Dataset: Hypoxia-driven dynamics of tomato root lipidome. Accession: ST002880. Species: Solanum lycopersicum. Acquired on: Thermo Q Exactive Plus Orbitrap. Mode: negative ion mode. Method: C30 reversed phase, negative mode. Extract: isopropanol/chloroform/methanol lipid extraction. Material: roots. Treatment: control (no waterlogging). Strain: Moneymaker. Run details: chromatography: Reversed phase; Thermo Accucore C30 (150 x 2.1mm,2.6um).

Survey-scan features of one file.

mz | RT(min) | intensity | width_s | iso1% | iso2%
154.9732 | 0.06 | 7.3e5 | 8 | - | -
336.8590 | 0.06 | 3.7e5 | 7 | - | -
188.9325 | 0.06 | 3.5e5 | 7 | - | -
178.9770 | 0.06 | 3.2e5 | 10 | - | -
128.9737 | 0.06 | 2.6e5 | 10 | - | -
152.9775 | 0.06 | 2.1e5 | 8 | - | -
102.9473 | 0.06 | 1.6e5 | 7 | - | -
103.9188 | 0.06 | 1.2e5 | 7 | - | -
215.8681 | 0.09 | 7.3e5 | 10 | - | -
217.8652 | 0.09 | 4.2e5 | 10 | - | -
180.8614 | 0.09 | 1.0e5 | 12 | - | -
178.8643 | 0.09 | 8.8e4 | 10 | - | -
164.8944 | 0.12 | 9.5e4 | 11 | - | -
161.8931 | 0.12 | 9.4e4 | 12 | - | -
100.9245 | 0.14 | 2.7e5 | 5 | - | -
176.9125 | 0.20 | 1.0e5 | 14 | - | -
100.9246 | 0.22 | 4.5e5 | 6 | - | -
106.0397 | 0.22 | 9.7e4 | 6 | - | -
117.0180 | 0.24 | 5.3e5 | 5 | - | -
101.9400 | 0.24 | 2.8e5 | 42 | - | -
128.9274 | 0.24 | 1.4e5 | 5 | - | -
213.9103 | 0.24 | 1.4e5 | 27 | 11 | -
146.9303 | 0.24 | 1.4e5 | 41 | - | -
112.9978 | 0.24 | 1.3e5 | 5 | - | -
248.9606 | 0.24 | 1.1e5 | 5 | - | -
187.9259 | 0.24 | 9.9e4 | 41 | - | -
293.8699 | 0.24 | 8.6e4 | 12 | - | -
144.9163 | 0.24 | 7.9e4 | 13 | - | -
112.0027 | 0.24 | 7.9e4 | 5 | - | -
113.9249 | 0.26 | 6.4e5 | 17 | - | -
257.9086 | 0.26 | 5.9e5 | 25 | - | -
134.8935 | 0.26 | 5.4e5 | 7 | - | -
130.9278 | 0.26 | 2.0e5 | 17 | - | -
190.9206 | 0.26 | 2.0e5 | 42 | - | -
119.9306 | 0.26 | 1.2e5 | 42 | - | -
371.8860 | 0.26 | 1.0e5 | 13 | 19 | -
210.9160 | 0.26 | 7.8e4 | 31 | - | -
133.9224 | 0.28 | 4.2e5 | 12 | - | -
213.9182 | 0.28 | 2.7e5 | 37 | - | -
115.9233 | 0.29 | 9.2e4 | 41 | - | -
134.8934 | 0.31 | 5.2e5 | 12 | - | -
114.9328 | 0.31 | 3.6e5 | 13 | - | -
134.9206 | 0.31 | 1.1e5 | 6 | - | -
113.0231 | 0.32 | 1.0e5 | 16 | - | -
115.9150 | 0.35 | 8.4e4 | 13 | - | -
101.9228 | 0.38 | 1.4e5 | 29 | - | -
113.9249 | 0.41 | 6.4e5 | 10 | - | -
134.9206 | 0.41 | 1.1e5 | 8 | - | -
222.8778 | 0.42 | 9.2e4 | 42 | - | -
114.9328 | 0.44 | 3.7e5 | 8 | - | -
206.8827 | 0.45 | 9.7e4 | 27 | - | -
147.9201 | 0.46 | 2.0e5 | 8 | - | -
146.9221 | 0.51 | 3.8e5 | 8 | - | -
134.9205 | 0.53 | 1.1e5 | 4 | - | -
114.9327 | 0.54 | 3.7e5 | 8 | - | -
100.9245 | 0.58 | 4.3e5 | 8 | - | -
115.9594 | 0.58 | 9.1e4 | 11 | - | -
131.9144 | 0.60 | 3.4e5 | 41 | - | -
115.9152 | 0.60 | 9.3e4 | 20 | - | -
174.9255 | 0.62 | 1.6e5 | 36 | - | -
332.8266 | 0.62 | 9.2e4 | 26 | - | -
342.8551 | 0.64 | 3.9e5 | 24 | - | -
129.9352 | 0.64 | 1.1e5 | 42 | - | -
119.9230 | 0.65 | 2.3e5 | 41 | - | -
134.9205 | 0.65 | 1.1e5 | 7 | - | -
113.9249 | 0.66 | 7.0e5 | 9 | - | -
144.9164 | 0.66 | 8.9e4 | 28 | - | -
142.9279 | 0.69 | 6.9e5 | 42 | - | -
114.9327 | 0.69 | 4.0e5 | 7 | - | -
147.9201 | 0.71 | 3.4e5 | 20 | - | -
151.9879 | 0.71 | 1.5e5 | 22 | - | -
102.9305 | 0.71 | 1.1e5 | 9 | - | -
163.9209 | 0.71 | 9.8e4 | 42 | - | -
146.9221 | 0.72 | 5.2e5 | 17 | - | -
341.8574 | 0.73 | 3.1e5 | 24 | - | -
134.9205 | 0.73 | 1.2e5 | 6 | - | -
148.9379 | 0.75 | 1.4e5 | 25 | - | -
340.8597 | 0.75 | 1.2e5 | 25 | - | -
115.9153 | 0.75 | 1.0e5 | 8 | - | -
343.8522 | 0.75 | 1.0e5 | 24 | 32 | -
148.9177 | 0.77 | 2.6e5 | 25 | - | -
200.8508 | 0.77 | 1.2e5 | 21 | - | -
115.9593 | 0.77 | 9.6e4 | 7 | - | -
199.8504 | 0.79 | 4.4e5 | 41 | - | -
200.8582 | 0.79 | 3.2e5 | 17 | - | -
216.8533 | 0.79 | 1.2e5 | 13 | - | -
147.9259 | 0.79 | 1.1e5 | 33 | - | -
194.0352 | 0.79 | 8.7e4 | 25 | - | -
117.9350 | 0.81 | 5.5e5 | 44 | - | -
100.9245 | 0.81 | 5.4e5 | 14 | - | -
117.9178 | 0.81 | 5.0e5 | 44 | - | -
114.9328 | 0.81 | 4.7e5 | 9 | - | -
303.8986 | 0.81 | 3.8e5 | 39 | 23 | -
196.9212 | 0.81 | 1.5e5 | 24 | - | -
259.9007 | 0.81 | 9.5e4 | 12 | - | -
133.9224 | 0.82 | 6.5e5 | 33 | - | -
135.8936 | 0.82 | 6.4e5 | 5 | - | -
130.9278 | 0.82 | 2.7e5 | 28 | - | -
173.8683 | 0.85 | 2.2e5 | 9 | - | -
210.9825 | 0.87 | 8.4e5 | 9 | - | -
235.9845 | 0.87 | 8.2e5 | 6 | - | -
244.8768 | 0.87 | 7.9e5 | 6 | - | -
124.0061 | 0.87 | 7.0e5 | 8 | - | -
207.0117 | 0.87 | 6.1e5 | 14 | - | -
142.9975 | 0.87 | 5.9e5 | 12 | - | -
280.9085 | 0.87 | 5.8e5 | 9 | - | -
319.0284 | 0.87 | 5.6e5 | 8 | - | -
296.0625 | 0.87 | 5.5e5 | 11 | - | -
355.1032 | 0.87 | 5.5e5 | 8 | - | -
312.8646 | 0.87 | 5.5e5 | 6 | - | -
236.8450 | 0.87 | 5.2e5 | 6 | - | -
364.0962 | 0.87 | 4.7e5 | 6 | - | -
160.9146 | 0.87 | 4.5e5 | 8 | - | -
391.0806 | 0.87 | 4.5e5 | 6 | - | -
328.8385 | 0.87 | 4.3e5 | 6 | - | -
129.9746 | 0.87 | 4.3e5 | 6 | - | -
304.8329 | 0.87 | 4.2e5 | 7 | - | -
308.0061 | 0.87 | 4.1e5 | 12 | - | -
183.0040 | 0.87 | 4.0e5 | 12 | - | -
172.9404 | 0.87 | 3.8e5 | 6 | - | -
262.8483 | 0.87 | 3.8e5 | 6 | - | -
250.0002 | 0.87 | 3.8e5 | 9 | - | -
483.1087 | 0.87 | 3.7e5 | 6 | - | -
385.1145 | 0.87 | 3.4e5 | 8 | - | -
263.0498 | 0.87 | 3.3e5 | 14 | - | -
212.9205 | 0.87 | 3.2e5 | 9 | - | -
144.9636 | 0.87 | 3.2e5 | 8 | - | -
250.8221 | 0.87 | 3.1e5 | 6 | - | -
184.8309 | 0.87 | 3.0e5 | 6 | - | -
330.8357 | 0.87 | 3.0e5 | 6 | - | -
213.0142 | 0.87 | 3.0e5 | 9 | - | -
162.9115 | 0.87 | 3.0e5 | 6 | - | -
240.0280 | 0.87 | 2.9e5 | 6 | - | -
244.7875 | 0.87 | 2.8e5 | 6 | - | -
279.0560 | 0.87 | 2.6e5 | 6 | - | -
333.1115 | 0.87 | 2.6e5 | 8 | - | -
162.8415 | 0.87 | 2.2e5 | 8 | - | -
221.9807 | 0.87 | 2.2e5 | 8 | - | -
178.8857 | 0.87 | 2.0e5 | 8 | - | -
150.9459 | 0.87 | 2.0e5 | 6 | - | -
301.0716 | 0.87 | 1.9e5 | 6 | - | -
271.9227 | 0.87 | 1.9e5 | 6 | - | -
459.1642 | 0.87 | 1.7e5 | 6 | - | -
139.0005 | 0.87 | 1.6e5 | 6 | - | -
403.1403 | 0.87 | 1.5e5 | 6 | - | -
228.9935 | 0.87 | 1.3e5 | 8 | - | -
226.8161 | 0.90 | 7.8e5 | 6 | - | -
228.9028 | 0.90 | 7.4e5 | 8 | - | -
263.9918 | 0.90 | 7.4e5 | 12 | - | -
218.1031 | 0.90 | 7.3e5 | 8 | - | -
191.0191 | 0.90 | 7.2e5 | 11 | - | -
363.1581 | 0.90 | 7.1e5 | 6 | - | -
337.1424 | 0.90 | 6.8e5 | 8 | - | -
270.8799 | 0.90 | 6.4e5 | 8 | - | -
275.1503 | 0.90 | 6.4e5 | 14 | - | -
261.1345 | 0.90 | 6.3e5 | 14 | - | -
300.7492 | 0.90 | 6.3e5 | 6 | - | -
215.0325 | 0.90 | 6.0e5 | 6 | - | -
113.0231 | 0.90 | 5.6e5 | 18 | - | -
234.8478 | 0.90 | 5.4e5 | 6 | - | -
157.0497 | 0.90 | 5.3e5 | 12 | - | -
240.1008 | 0.90 | 5.2e5 | 6 | - | -
203.0920 | 0.90 | 5.2e5 | 16 | - | -
348.1013 | 0.90 | 5.1e5 | 6 | - | -
260.8510 | 0.90 | 5.1e5 | 8 | - | -
319.1320 | 0.90 | 5.0e5 | 8 | - | -
339.1580 | 0.90 | 5.0e5 | 8 | - | -
317.1162 | 0.90 | 4.9e5 | 8 | - | -
158.0813 | 0.90 | 4.8e5 | 11 | - | -
226.9962 | 0.90 | 4.6e5 | 6 | - | -
338.8671 | 0.90 | 4.3e5 | 6 | - | -
230.8998 | 0.90 | 4.0e5 | 6 | - | -
279.9039 | 0.90 | 4.0e5 | 12 | - | -
154.8797 | 0.90 | 3.9e5 | 6 | - | -
328.1194 | 0.90 | 3.9e5 | 12 | - | -
299.0905 | 0.90 | 3.7e5 | 8 | - | -
320.8067 | 0.90 | 3.5e5 | 6 | - | -
135.9198 | 0.90 | 3.4e5 | 6 | - | -
128.0341 | 0.90 | 3.3e5 | 18 | - | -
221.0388 | 0.90 | 3.2e5 | 12 | - | -
314.8616 | 0.90 | 3.2e5 | 7 | - | -
240.9289 | 0.90 | 3.2e5 | 6 | - | -
283.1319 | 0.90 | 3.1e5 | 6 | - | -
297.1113 | 0.90 | 3.1e5 | 6 | - | -
171.0421 | 0.90 | 3.1e5 | 6 | - | -
201.0763 | 0.90 | 3.0e5 | 11 | - | -
272.8771 | 0.90 | 2.8e5 | 6 | - | -
327.1220 | 0.90 | 2.7e5 | 8 | - | -
348.8961 | 0.90 | 2.5e5 | 8 | - | -
134.8638 | 0.90 | 2.5e5 | 8 | - | -
229.1079 | 0.90 | 2.3e5 | 9 | - | -
250.1298 | 0.90 | 2.2e5 | 6 | - | -
303.1008 | 0.90 | 2.2e5 | 8 | - | -
213.0766 | 0.90 | 2.1e5 | 8 | - | -
112.9791 | 0.90 | 2.0e5 | 6 | - | -
251.0693 | 0.90 | 2.0e5 | 8 | - | -
204.1236 | 0.90 | 1.8e5 | 8 | - | -
127.0364 | 0.90 | 1.8e5 | 8 | - | -
321.1113 | 0.90 | 1.7e5 | 6 | - | -
129.0545 | 0.92 | 7.5e5 | 15 | - | -
